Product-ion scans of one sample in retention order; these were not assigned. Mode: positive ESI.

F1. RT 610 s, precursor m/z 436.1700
99.0444 ... 38
134.0486 ... 37
139.0298 ... 35
163.0610 ... 133
164.0596 ... 49
165.0571 ... 103
182.8184 ... 38
199.0628 ... 35
237.0794 ... 798
238.0801 ... 294
239.0760 ... 999
267.9889 ... 39
303.9863 ... 38
327.1125 ... 38
340.4053 ... 35
387.1147 ... 45
418.3731 ... 41

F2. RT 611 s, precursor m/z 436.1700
237.0052 ... 107
238.0794 ... 58
239.0358 ... 146
377.1635 ... 23
387.0032 ... 999
417.2605 ... 61
418.3337 ... 138
419.1156 ... 162

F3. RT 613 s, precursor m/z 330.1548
145.0747 ... 149
165.1617 ... 53
185.9901 ... 319
187.0611 ... 58
207.0002 ... 999
208.9337 ... 61
254.0319 ... 67
258.1342 ... 53
268.2026 ... 227
269.2726 ... 169
270.2168 ... 96
272.1057 ... 103
294.1304 ... 55
295.2045 ... 64
303.0686 ... 72
311.2104 ... 107
312.1287 ... 165
313.0549 ... 226

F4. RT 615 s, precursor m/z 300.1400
97.0715 ... 115
170.8418 ... 208
179.1623 ... 230
183.0501 ... 87
185.8811 ... 114
217.9764 ... 101
226.0778 ... 135
226.9727 ... 219
228.1119 ... 57
238.2313 ... 106
240.1655 ... 307
241.1885 ... 130
243.2867 ... 122
255.2693 ... 72
256.2504 ... 122
265.2479 ... 123
282.3428 ... 906
283.3133 ... 999

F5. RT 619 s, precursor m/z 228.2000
95.0759 ... 28
97.0930 ... 30
151.0736 ... 25
175.0887 ... 360
193.0670 ... 808
210.1022 ... 160
211.0987 ... 999

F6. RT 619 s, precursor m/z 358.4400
227.9256 ... 23
229.9243 ... 37
267.9684 ... 170
269.9667 ... 298
300.8452 ... 89
317.8614 ... 32
318.8568 ... 999
328.8525 ... 513

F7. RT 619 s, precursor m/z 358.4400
191.1799 ... 193
211.0849 ... 195
214.1823 ... 254
226.0465 ... 311
235.0234 ... 185
241.0862 ... 173
245.0948 ... 229
265.1608 ... 257
269.0631 ... 192
270.0620 ... 265
284.2538 ... 410
298.1744 ... 504
313.3078 ... 236
322.8122 ... 188
327.9666 ... 232
330.1536 ... 189
340.2817 ... 839
341.2310 ... 999

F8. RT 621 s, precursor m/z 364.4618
121.0938 ... 134
210.9703 ... 154
239.1774 ... 116
249.0335 ... 104
252.1856 ... 212
276.2587 ... 145
277.2773 ... 103
282.2339 ... 139
301.1776 ... 178
305.2033 ... 339
306.7814 ... 183
307.8398 ... 163
321.2601 ... 115
336.9028 ... 202
338.1241 ... 137
346.2741 ... 999
347.2819 ... 507
354.9630 ... 285

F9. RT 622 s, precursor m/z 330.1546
137.0652 ... 70
138.0124 ... 50
145.0654 ... 107
186.1282 ... 334
187.1404 ... 56
198.1733 ... 51
207.0694 ... 999
213.1598 ... 52
255.3089 ... 71
258.2465 ... 94
268.3257 ... 296
270.3372 ... 56
272.2366 ... 161
283.1427 ... 97
303.0228 ... 65
311.3353 ... 92
312.2816 ... 141
313.2500 ... 257

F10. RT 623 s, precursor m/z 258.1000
137.9076 ... 179
153.0231 ... 82
168.1583 ... 232
171.1285 ... 66
179.1894 ... 109
183.1383 ... 103
184.1340 ... 87
186.0470 ... 77
189.9202 ... 68
198.1842 ... 217
213.0551 ... 72
214.1061 ... 63
215.1057 ... 131
223.1774 ... 134
229.1897 ... 134
230.2577 ... 93
240.0975 ... 999
241.2067 ... 815

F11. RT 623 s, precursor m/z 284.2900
155.1328 ... 162
166.1523 ... 107
179.1098 ... 99
188.0767 ... 106
199.9238 ... 95
210.0166 ... 122
222.1320 ... 135
224.1328 ... 144
225.2442 ... 182
226.1488 ... 150
236.1966 ... 88
239.2642 ... 85
242.0622 ... 127
242.8763 ... 159
248.1479 ... 252
249.1758 ... 181
266.1013 ... 999
267.1253 ... 725

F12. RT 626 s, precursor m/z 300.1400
90.1143 ... 78
94.9818 ... 76
96.9688 ... 118
106.0193 ... 100
114.0173 ... 246
123.0266 ... 123
147.1040 ... 921
155.0091 ... 73
182.0095 ... 99
194.0782 ... 74
205.2509 ... 139
227.0888 ... 291
232.1271 ... 90
252.8166 ... 184
265.2810 ... 87
282.1935 ... 667
283.1886 ... 999
290.9476 ... 115

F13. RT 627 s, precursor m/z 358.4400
229.9251 ... 27
267.9683 ... 167
269.9665 ... 316
300.8448 ... 90
316.8567 ... 22
317.8611 ... 28
318.8565 ... 999
328.8521 ... 542

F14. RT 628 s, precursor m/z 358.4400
132.0576 ... 115
144.8935 ... 116
160.1844 ... 109
227.1453 ... 138
245.2498 ... 170
249.2843 ... 162
261.0346 ... 210
266.2830 ... 112
270.1426 ... 149
298.9674 ... 262
303.2865 ... 216
312.1010 ... 160
322.2149 ... 104
327.2766 ... 152
330.3829 ... 214
340.2959 ... 999
341.1860 ... 263
344.2343 ... 147

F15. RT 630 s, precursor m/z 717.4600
135.0805 ... 117
149.0961 ... 44
163.1481 ... 35
184.0733 ... 792
185.0770 ... 71
191.1431 ... 999

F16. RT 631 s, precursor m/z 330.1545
145.1044 ... 70
186.0583 ... 110
258.0977 ... 12
268.2644 ... 5
330.1556 ... 999

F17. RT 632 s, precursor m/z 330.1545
145.0859 ... 101
183.0175 ... 91
186.0630 ... 497
207.1000 ... 999
213.0264 ... 69
253.1834 ... 71
255.1288 ... 67
256.0881 ... 112
258.1809 ... 73
268.2222 ... 283
269.2190 ... 126
270.2003 ... 55
271.1404 ... 88
272.1141 ... 130
302.1476 ... 57
311.2465 ... 147
312.2103 ... 254
313.1769 ... 258

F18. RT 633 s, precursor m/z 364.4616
189.1949 ... 142
195.0574 ... 126
247.1643 ... 129
277.1197 ... 136
305.0979 ... 324
307.2309 ... 203
308.1806 ... 126
318.2081 ... 121
320.2954 ... 103
323.2489 ... 113
334.0889 ... 144
336.2869 ... 102
336.9811 ... 267
338.1583 ... 98
346.2585 ... 953
347.1527 ... 999
348.2573 ... 120
354.8634 ... 136

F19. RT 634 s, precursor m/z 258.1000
128.8534 ... 77
147.0981 ... 86
154.0600 ... 58
168.0075 ... 60
170.0774 ... 95
170.7938 ... 43
172.2176 ... 75
183.0654 ... 58
186.0452 ... 49
187.1208 ... 106
189.9278 ... 85
199.0393 ... 274
216.1020 ... 101
223.1085 ... 48
226.0214 ... 69
230.0921 ... 75
240.2442 ... 674
241.1622 ... 999

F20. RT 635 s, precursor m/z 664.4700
197.1368 ... 131
209.0906 ... 137
223.1728 ... 133
279.2596 ... 128
467.2827 ... 274
478.2820 ... 137
508.3531 ... 191
540.4751 ... 344
547.3741 ... 146
552.3093 ... 165
559.4587 ... 174
572.3128 ... 999
600.4612 ... 355
608.4036 ... 561
629.5195 ... 184
632.3635 ... 713
646.5127 ... 295
647.5483 ... 334

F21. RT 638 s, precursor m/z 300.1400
81.0250 ... 59
106.0527 ... 58
127.0158 ... 65
194.9539 ... 97
196.1666 ... 148
215.0429 ... 234
223.1772 ... 70
225.0027 ... 80
227.2079 ... 73
240.1475 ... 136
241.1348 ... 107
245.1552 ... 80
259.1080 ... 101
264.2890 ... 57
273.1796 ... 115
282.3520 ... 525
283.1288 ... 999
292.3284 ... 60

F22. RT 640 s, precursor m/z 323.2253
123.0763 ... 90
165.1741 ... 73
169.1333 ... 65
175.1340 ... 74
179.2088 ... 79
193.0342 ... 58
209.0698 ... 138
223.0249 ... 63
235.1762 ... 123
263.2791 ... 321
265.1951 ... 210
277.3441 ... 65
279.2640 ... 62
287.2286 ... 140
291.2838 ... 66
295.3063 ... 52
305.2292 ... 999
306.2506 ... 120

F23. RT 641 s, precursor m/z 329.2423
98.9837 ... 7
137.0578 ... 5
181.0839 ... 5
183.0622 ... 9
197.0783 ... 8
226.8855 ... 14
255.1206 ... 16
268.2626 ... 13
329.2427 ... 999

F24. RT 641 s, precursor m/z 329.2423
95.1183 ... 163
136.8622 ... 330
181.1060 ... 256
183.0698 ... 388
186.0674 ... 529
187.0547 ... 189
197.0431 ... 235
237.1171 ... 148
250.9959 ... 339
253.0903 ... 161
255.1208 ... 858
268.3214 ... 871
269.1989 ... 180
271.1429 ... 153
283.1728 ... 182
293.1852 ... 196
311.2536 ... 999
312.2776 ... 440

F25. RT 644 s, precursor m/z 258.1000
104.0639 ... 82
109.1235 ... 82
127.9076 ... 47
129.1427 ... 28
153.0371 ... 72
182.1013 ... 28
185.9770 ... 41
196.9618 ... 101
199.0975 ... 314
202.2603 ... 60
212.9337 ... 113
215.0817 ... 66
216.1937 ... 230
216.8846 ... 48
223.1885 ... 67
230.1859 ... 36
240.1672 ... 999
241.1870 ... 707

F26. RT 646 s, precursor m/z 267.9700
123.0512 ... 161
170.1183 ... 95
172.0397 ... 73
177.0040 ... 105
178.1924 ... 127
193.1536 ... 70
204.1014 ... 161
208.1937 ... 84
209.0674 ... 406
210.0516 ... 151
211.0663 ... 55
211.9818 ... 81
226.0732 ... 57
231.0099 ... 75
232.2325 ... 177
240.1336 ... 157
250.1312 ... 999
251.2266 ... 293

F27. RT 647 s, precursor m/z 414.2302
171.0055 ... 17
189.0159 ... 36
301.1411 ... 137
302.1443 ... 27
328.8339 ... 16
414.2318 ... 999

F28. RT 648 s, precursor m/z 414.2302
170.9669 ... 81
255.2579 ... 51
267.0985 ... 52
270.1352 ... 66
282.1281 ... 80
301.0938 ... 999
302.1284 ... 210
321.2607 ... 41
327.0095 ... 164
329.1380 ... 221
356.3192 ... 78
357.2508 ... 176
373.3471 ... 44
378.1293 ... 53
395.4513 ... 250
396.3705 ... 285
397.2971 ... 187
405.3405 ... 43

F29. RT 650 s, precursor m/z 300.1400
95.0415 ... 95
105.9753 ... 106
142.9426 ... 89
195.0219 ... 67
211.8362 ... 123
241.1888 ... 642
242.1371 ... 54
244.2729 ... 56
254.2102 ... 95
257.9998 ... 84
258.9336 ... 166
266.3357 ... 175
271.2587 ... 88
272.1144 ... 66
280.9280 ... 96
282.2184 ... 462
283.2775 ... 999
298.1067 ... 64

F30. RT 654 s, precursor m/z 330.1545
137.0674 ... 46
145.0209 ... 72
186.0265 ... 323
187.2105 ... 56
207.0923 ... 999
255.1797 ... 62
257.1963 ... 51
258.1831 ... 75
268.2947 ... 282
270.2695 ... 100
271.1527 ... 46
272.1161 ... 206
288.9365 ... 47
294.8736 ... 59
311.2598 ... 122
312.2591 ... 443
313.2599 ... 319
320.7584 ... 50

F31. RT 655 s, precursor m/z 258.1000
140.9751 ... 103
143.9936 ... 110
145.0235 ... 101
170.0388 ... 78
186.0175 ... 234
186.8648 ... 118
190.0325 ... 245
198.0272 ... 116
198.9356 ... 592
200.9319 ... 220
212.0629 ... 175
216.1214 ... 87
217.0204 ... 129
222.2448 ... 71
230.1492 ... 147
239.1701 ... 138
240.2326 ... 726
241.1737 ... 999

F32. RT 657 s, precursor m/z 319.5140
110.1266 ... 233
120.0720 ... 483
127.1251 ... 608
137.0479 ... 282
151.1924 ... 334
155.1509 ... 619
159.1820 ... 430
175.1419 ... 387
187.0023 ... 366
190.7888 ... 730
214.1761 ... 247
220.1977 ... 439
222.2236 ... 274
223.0970 ... 701
276.2747 ... 296
278.9827 ... 999
283.3036 ... 212
292.3291 ... 249

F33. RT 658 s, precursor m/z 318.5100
89.9480 ... 77
95.0921 ... 983
96.1351 ... 107
110.1245 ... 132
111.1313 ... 999
112.1400 ... 117
126.9475 ... 413
128.1313 ... 77
139.9784 ... 71
143.1839 ... 334
154.1556 ... 57
156.1438 ... 116
159.1733 ... 326
224.2497 ... 66
233.2646 ... 128
238.2884 ... 74
256.1518 ... 112
277.0580 ... 47

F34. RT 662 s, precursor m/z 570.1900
357.0471 ... 30
371.0927 ... 120
372.1945 ... 92
373.0935 ... 272
477.4492 ... 61
505.2166 ... 55
520.1966 ... 115
521.0988 ... 999
522.0662 ... 22
552.7669 ... 50
553.4208 ... 56

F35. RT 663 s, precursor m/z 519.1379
147.0656 ... 147
149.0450 ... 694
163.0602 ... 49
167.0558 ... 106
221.0850 ... 126
223.0643 ... 62
225.0426 ... 70
281.0513 ... 999
283.0287 ... 41
299.0621 ... 864
317.7740 ... 37
326.9645 ... 175
341.0179 ... 179
344.9767 ... 354
359.0291 ... 147
415.0376 ... 283
489.7111 ... 43
508.8742 ... 39

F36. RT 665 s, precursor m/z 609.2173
391.7924 ... 113
447.4571 ... 95
473.0356 ... 133
524.6871 ... 114
528.8493 ... 311
534.5679 ... 85
535.3402 ... 93
541.3710 ... 95
549.3040 ... 196
551.3127 ... 157
553.2457 ... 190
555.3409 ... 94
563.0732 ... 190
574.7122 ... 85
576.7897 ... 96
590.7397 ... 562
591.4803 ... 999
592.4454 ... 350

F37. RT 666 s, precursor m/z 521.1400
280.9932 ... 233
281.9797 ... 87
282.9662 ... 315
299.0787 ... 65
300.0335 ... 31
300.9838 ... 62
416.9696 ... 48
502.3785 ... 42
503.5533 ... 67
504.9796 ... 999

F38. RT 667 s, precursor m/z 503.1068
147.0658 ... 275
149.0450 ... 999
167.0556 ... 136
221.0846 ... 263
239.0956 ... 77
281.0514 ... 933
299.0620 ... 699
326.9662 ... 275
341.0181 ... 220
344.9768 ... 393
359.0288 ... 161
399.0102 ... 21
415.0372 ... 550

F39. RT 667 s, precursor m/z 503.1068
221.0465 ... 136
281.0290 ... 999
299.0014 ... 202
341.0020 ... 140
358.9953 ... 32
415.0080 ... 440
485.4515 ... 24

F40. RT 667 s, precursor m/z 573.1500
572.3616 ... 385
573.1472 ... 999
573.3621 ... 177

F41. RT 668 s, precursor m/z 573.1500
165.9783 ... 45
295.2563 ... 63
373.3525 ... 57
374.1743 ... 177
375.1693 ... 83
376.0787 ... 86
443.2914 ... 44
457.2247 ... 118
475.2005 ... 54
508.0865 ... 54
512.4770 ... 47
515.3855 ... 74
522.9942 ... 165
524.0694 ... 999
554.4370 ... 140
555.4453 ... 359
556.4402 ... 242
563.9318 ... 271

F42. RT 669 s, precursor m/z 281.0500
104.9477 ... 139
123.0760 ... 177
148.9523 ... 215
151.0001 ... 187
169.2187 ... 98
179.1339 ... 137
193.1517 ... 113
197.2051 ... 164
205.1586 ... 284
206.0358 ... 489
207.0806 ... 495
221.2245 ... 387
223.1327 ... 150
239.1214 ... 108
245.2847 ... 204
262.1771 ... 244
263.1757 ... 999
264.1014 ... 391

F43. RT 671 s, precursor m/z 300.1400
99.0283 ... 66
128.9027 ... 53
167.9649 ... 218
174.0774 ... 82
181.1812 ... 34
223.8472 ... 53
225.2658 ... 143
241.8724 ... 65
248.0305 ... 108
253.2484 ... 37
254.2948 ... 46
256.1076 ... 45
258.9021 ... 85
260.0793 ... 54
268.1382 ... 34
282.3062 ... 405
283.2072 ... 999
283.8409 ... 79

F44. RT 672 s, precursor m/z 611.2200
340.3954 ... 117
355.1538 ... 282
356.1299 ... 460
461.2688 ... 135
479.3055 ... 118
526.0698 ... 252
537.4197 ... 154
553.1664 ... 243
554.5592 ... 220
555.4189 ... 137
565.0943 ... 261
570.0728 ... 199
575.5927 ... 209
584.2006 ... 239
592.6671 ... 498
593.5651 ... 999
594.5885 ... 661
602.6605 ... 114

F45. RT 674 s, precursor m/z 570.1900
299.1969 ... 63
338.3115 ... 207
339.3518 ... 455
340.3188 ... 106
371.1824 ... 195
372.1865 ... 134
373.1550 ... 261
430.4056 ... 89
431.4625 ... 81
476.4229 ... 402
477.3657 ... 999
478.4321 ... 560
505.2113 ... 68
520.4660 ... 140
521.2003 ... 940
551.4510 ... 147
552.3671 ... 126
553.4528 ... 249

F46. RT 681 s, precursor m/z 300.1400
94.0930 ... 108
109.1231 ... 72
114.1263 ... 96
122.0255 ... 138
124.0443 ... 116
137.0477 ... 162
143.0459 ... 173
194.1402 ... 96
200.0347 ... 126
215.1118 ... 102
235.1747 ... 85
240.0970 ... 710
241.0652 ... 226
254.1753 ... 518
255.2274 ... 192
273.8183 ... 198
282.2120 ... 584
283.1971 ... 999

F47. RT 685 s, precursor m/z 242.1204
107.0159 ... 261
113.9430 ... 70
128.0469 ... 101
140.0467 ... 176
159.0918 ... 70
169.1862 ... 81
180.9525 ... 89
181.9634 ... 999
183.1112 ... 160
185.0222 ... 162
189.1127 ... 85
195.9893 ... 78
200.1001 ... 348
200.8422 ... 153
205.1002 ... 149
206.0949 ... 74
223.8202 ... 921
224.9145 ... 661

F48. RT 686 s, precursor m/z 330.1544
125.1427 ... 55
145.0722 ... 126
183.1537 ... 48
186.0461 ... 411
197.2293 ... 133
206.1371 ... 56
207.1006 ... 999
248.2912 ... 47
252.0872 ... 49
257.1774 ... 82
258.2063 ... 109
269.3032 ... 209
270.2371 ... 149
272.1837 ... 227
295.3034 ... 110
302.9433 ... 46
312.3434 ... 270
313.3106 ... 339

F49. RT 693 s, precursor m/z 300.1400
72.0967 ... 75
84.0079 ... 137
123.1154 ... 90
143.8805 ... 118
167.8069 ... 210
208.0763 ... 90
221.2192 ... 55
232.1283 ... 89
236.2529 ... 107
241.1867 ... 335
254.1756 ... 229
258.0856 ... 127
265.2091 ... 118
269.3259 ... 73
272.1948 ... 140
282.2191 ... 914
283.2410 ... 999
291.0698 ... 59

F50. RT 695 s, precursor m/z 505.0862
101.9153 ... 27
123.1171 ... 40
133.0865 ... 55
137.1796 ... 27
147.0660 ... 57
149.0447 ... 281
229.9989 ... 27
251.1318 ... 28
283.0497 ... 29
289.7519 ... 25
289.8102 ... 32
385.1761 ... 52
388.9564 ... 26
400.9843 ... 999
418.9946 ... 336
500.7713 ... 25

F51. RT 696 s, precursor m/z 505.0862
370.9869 ... 31
400.9666 ... 47
417.2868 ... 39
445.3046 ... 59
472.4077 ... 28
486.4502 ... 68
487.4080 ... 162
489.0161 ... 999
496.2971 ... 25
496.9552 ... 282

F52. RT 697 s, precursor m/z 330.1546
125.0936 ... 37
137.1092 ... 49
145.0228 ... 65
165.1595 ... 46
185.9992 ... 311
201.2077 ... 37
207.0538 ... 999
213.1960 ... 37
253.1557 ... 39
258.1588 ... 131
267.1208 ... 76
268.3096 ... 306
270.2421 ... 45
272.3134 ... 90
295.2445 ... 83
312.0403 ... 281
313.1214 ... 257
330.1565 ... 151

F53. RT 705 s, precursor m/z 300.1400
98.1226 ... 74
106.0991 ... 77
126.0052 ... 64
134.9788 ... 91
140.0289 ... 57
143.0227 ... 113
147.1089 ... 115
168.0792 ... 76
178.0509 ... 76
208.1047 ... 171
214.2693 ... 89
220.1457 ... 62
240.0716 ... 92
254.1360 ... 160
264.1180 ... 119
272.1378 ... 78
282.1525 ... 593
283.2261 ... 999

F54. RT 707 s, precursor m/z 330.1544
123.0950 ... 36
186.0659 ... 262
187.2061 ... 63
207.1628 ... 999
235.0909 ... 46
245.0720 ... 49
255.2368 ... 96
256.2126 ... 73
258.2126 ... 45
268.3040 ... 319
270.2779 ... 84
271.0827 ... 56
272.2227 ... 109
285.9658 ... 33
295.2766 ... 60
303.0099 ... 41
312.2310 ... 188
313.2537 ... 308

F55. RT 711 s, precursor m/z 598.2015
147.0656 ... 99
149.0449 ... 423
163.0605 ... 398
181.0707 ... 82
221.0846 ... 140
237.0795 ... 999
281.0511 ... 854
299.0616 ... 644
311.0979 ... 221
317.1790 ... 110
327.0931 ... 538
341.0176 ... 263
344.9762 ... 125
355.0706 ... 90
359.0285 ... 205
415.0370 ... 788
429.0895 ... 95
503.1085 ... 125

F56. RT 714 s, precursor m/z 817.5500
219.1242 ... 97
538.3650 ... 22
575.2368 ... 50
576.2418 ... 999
630.8975 ... 20
632.2460 ... 791
688.2288 ... 110
800.7222 ... 51

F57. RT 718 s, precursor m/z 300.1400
99.1085 ... 53
110.0215 ... 62
114.0574 ... 73
127.0180 ... 119
141.0901 ... 81
167.9698 ... 82
169.1117 ... 68
181.9991 ... 69
223.1976 ... 47
225.0970 ... 51
237.2310 ... 156
240.0588 ... 98
241.0933 ... 152
241.7828 ... 131
254.2659 ... 237
258.8504 ... 120
281.9926 ... 195
283.2075 ... 999

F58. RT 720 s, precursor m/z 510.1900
223.0517 ... 82
237.0794 ... 999
238.0800 ... 329
239.0759 ... 776
313.0952 ... 38
453.1223 ... 48
510.1866 ... 27

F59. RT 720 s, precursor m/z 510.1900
237.0627 ... 173
238.0557 ... 79
239.0448 ... 169
313.0839 ... 25
453.1072 ... 49
454.1315 ... 24
460.2859 ... 69
461.0850 ... 999

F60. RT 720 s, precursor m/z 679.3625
184.1661 ... 101
357.2278 ... 76
402.2595 ... 62
473.3008 ... 66
517.3187 ... 66
520.5031 ... 89
549.1945 ... 127
594.2902 ... 142
605.5105 ... 67
619.4327 ... 374
621.4455 ... 272
623.5222 ... 66
635.4315 ... 190
643.2903 ... 185
651.2994 ... 158
661.5023 ... 999
662.6512 ... 705
665.1486 ... 78

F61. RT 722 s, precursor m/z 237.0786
104.0608 ... 639
105.1053 ... 76
135.0032 ... 158
161.1658 ... 74
172.1598 ... 169
219.2731 ... 999
223.1636 ... 117

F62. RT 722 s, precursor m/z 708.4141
184.0311 ... 140
188.0148 ... 27
295.1164 ... 23
557.4355 ... 24
572.6230 ... 54
594.5887 ... 45
620.4449 ... 65
621.2310 ... 999
622.2318 ... 57
623.3528 ... 69
634.0292 ... 49
648.3785 ... 24
649.3278 ... 54
656.4278 ... 33
671.2568 ... 28
672.7393 ... 26
690.5635 ... 146
691.6003 ... 36

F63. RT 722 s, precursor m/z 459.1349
149.0450 ... 51
163.0606 ... 189
181.0712 ... 38
221.0845 ... 114
237.0795 ... 999
239.0950 ... 34
281.0513 ... 56
285.0099 ... 38
299.0620 ... 38
355.0703 ... 115

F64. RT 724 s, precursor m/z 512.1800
237.0795 ... 450
238.0799 ... 327
239.0760 ... 999
240.0768 ... 239
241.0726 ... 242
313.0955 ... 30

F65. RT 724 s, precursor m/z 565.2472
215.1622 ... 42
241.1938 ... 25
243.1773 ... 20
271.1753 ... 111
279.1071 ... 63
335.1927 ... 204
453.1330 ... 78
509.1783 ... 999

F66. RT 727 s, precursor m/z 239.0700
80.9768 ... 73
101.1174 ... 31
109.0531 ... 31
112.1412 ... 136
133.0898 ... 999
133.8620 ... 144
137.0988 ... 60
139.0838 ... 34
151.0194 ... 57
179.1253 ... 214
181.0782 ... 197
195.0559 ... 91
220.1890 ... 89
221.0733 ... 535

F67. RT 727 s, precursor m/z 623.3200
147.1169 ... 60
148.1203 ... 29
189.1638 ... 15
190.1674 ... 17
239.0467 ... 17
244.9972 ... 56
295.1089 ... 24
296.1119 ... 25
321.0288 ... 19
322.0333 ... 16
377.0912 ... 44
378.0943 ... 41
433.1540 ... 285
434.1570 ... 500
435.1586 ... 105
510.1866 ... 18
566.2519 ... 18
623.3170 ... 999

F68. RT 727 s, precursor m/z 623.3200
242.1747 ... 57
271.1336 ... 87
272.2045 ... 120
273.1788 ... 56
279.1143 ... 48
280.0885 ... 64
335.1192 ... 87
336.1534 ... 122
337.1438 ... 82
433.1069 ... 251
434.1219 ... 360
435.1282 ... 63
454.1028 ... 69
509.1540 ... 76
510.1829 ... 293
511.1277 ... 416
566.2421 ... 405
567.2066 ... 999

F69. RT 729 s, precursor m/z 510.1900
237.0794 ... 999
238.0798 ... 339
239.0759 ... 799
313.0951 ... 30

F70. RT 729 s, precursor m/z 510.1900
237.0050 ... 154
238.0442 ... 66
239.0109 ... 173
313.1359 ... 24
461.0052 ... 999

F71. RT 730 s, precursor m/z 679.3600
289.0970 ... 101
329.1244 ... 117
349.0897 ... 123
431.3451 ... 106
477.2865 ... 171
489.2946 ... 107
553.2062 ... 110
567.4344 ... 129
587.4344 ... 145
594.3407 ... 136
605.4328 ... 260
617.6046 ... 124
621.4099 ... 122
623.4180 ... 246
635.5474 ... 96
643.4631 ... 188
661.4696 ... 999
662.4977 ... 569

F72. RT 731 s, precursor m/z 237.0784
105.0453 ... 206
121.0214 ... 104
137.8684 ... 149
159.1300 ... 143
171.1853 ... 183
177.0406 ... 145
179.1356 ... 377
191.1042 ... 65
218.1201 ... 183
219.1264 ... 999

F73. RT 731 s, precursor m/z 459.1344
149.0449 ... 50
163.0605 ... 184
181.0713 ... 37
221.0845 ... 105
237.0795 ... 999
239.0949 ... 35
281.0512 ... 52
285.0097 ... 36
299.0616 ... 40
355.0699 ... 109

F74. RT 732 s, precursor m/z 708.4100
354.3174 ... 217
467.3272 ... 220
572.1707 ... 247
621.2625 ... 999
622.9017 ... 583
623.5416 ... 493
647.4838 ... 203
648.4545 ... 563
649.5810 ... 382
650.3694 ... 332
662.3089 ... 274
664.5615 ... 334
673.5629 ... 318
676.3981 ... 288
681.4210 ... 232
689.7851 ... 403
690.4958 ... 689
691.4059 ... 952

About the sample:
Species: Homo sapiens
Instrument: LTQ Velos ETD
Clinical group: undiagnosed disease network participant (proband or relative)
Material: blood plasma
Method: LC-MS/MS lipidomics positive mode
Title: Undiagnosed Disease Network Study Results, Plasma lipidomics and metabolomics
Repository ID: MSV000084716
